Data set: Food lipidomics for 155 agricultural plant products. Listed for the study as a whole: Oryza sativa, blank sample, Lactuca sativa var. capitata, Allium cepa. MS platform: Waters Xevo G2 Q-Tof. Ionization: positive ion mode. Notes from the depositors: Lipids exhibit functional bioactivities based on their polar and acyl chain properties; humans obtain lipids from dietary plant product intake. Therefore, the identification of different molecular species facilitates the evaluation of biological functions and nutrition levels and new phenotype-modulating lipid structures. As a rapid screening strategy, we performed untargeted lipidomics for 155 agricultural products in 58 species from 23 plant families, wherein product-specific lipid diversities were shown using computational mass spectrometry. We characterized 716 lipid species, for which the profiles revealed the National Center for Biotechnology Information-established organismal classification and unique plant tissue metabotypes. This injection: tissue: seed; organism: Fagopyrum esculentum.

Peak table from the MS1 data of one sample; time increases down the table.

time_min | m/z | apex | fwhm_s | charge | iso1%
1.63 | 239.131 | 1.1e3 | 3 | - | -
1.63 | 241.149 | 9.4e2 | 5 | - | -
1.63 | 241.214 | 8.4e2 | 5 | - | -
1.63 | 318.184 | 7.3e2 | 1 | - | -
1.63 | 391.295 | 6.5e2 | 4 | - | -
1.63 | 658.514 | 6.4e2 | 2 | - | -
1.63 | 153.092 | 9.2e2 | 17 | - | -
1.64 | 181.124 | 9.1e2 | 15 | - | -
1.64 | 277.211 | 8.6e2 | 5 | - | -
1.64 | 274.170 | 7.4e2 | 4 | - | -
1.64 | 253.180 | 7.1e2 | 8 | - | -
1.64 | 296.228 | 6.7e2 | 2 | - | -
1.64 | 115.072 | 6.0e2 | 3 | - | -
1.64 | 262.166 | 1.0e3 | 6 | - | -
1.64 | 141.092 | 1.0e3 | 9 | - | -
1.64 | 504.319 | 7.8e2 | 2 | - | -
1.64 | 223.136 | 6.4e2 | 3 | - | -
1.64 | 203.089 | 6.3e2 | 2 | - | -
1.66 | 304.177 | 8.3e2 | 7 | - | -
1.66 | 255.195 | 7.3e2 | 7 | - | -
1.66 | 195.117 | 7.0e2 | 4 | - | -
1.66 | 207.101 | 5.9e2 | 4 | - | -
1.67 | 157.087 | 1.7e3 | 18 | - | -
1.67 | 228.196 | 1.7e3 | 14 | - | -
1.67 | 311.294 | 1.6e3 | 11 | - | -
1.67 | 701.363 | 8.1e2 | 3 | - | -
1.67 | 271.230 | 7.6e2 | 5 | - | -
1.67 | 304.299 | 7.5e2 | 5 | - | -
1.67 | 272.152 | 6.8e2 | 7 | - | -
1.68 | 342.300 | 1.6e3 | 5 | - | -
1.68 | 328.285 | 1.5e3 | 6 | - | -
1.68 | 170.131 | 1.3e3 | 8 | - | -
1.68 | 223.132 | 7.1e2 | 9 | - | -
1.68 | 237.146 | 7.0e2 | 9 | - | -
1.68 | 312.295 | 6.5e2 | 6 | - | -
1.69 | 101.062 | 9.6e2 | 3 | - | -
1.69 | 199.178 | 8.5e2 | 3 | - | -
1.69 | 213.151 | 7.4e2 | 7 | - | -
1.70 | 370.335 | 1.5e3 | 3 | - | -
1.70 | 255.122 | 7.8e2 | 11 | - | -
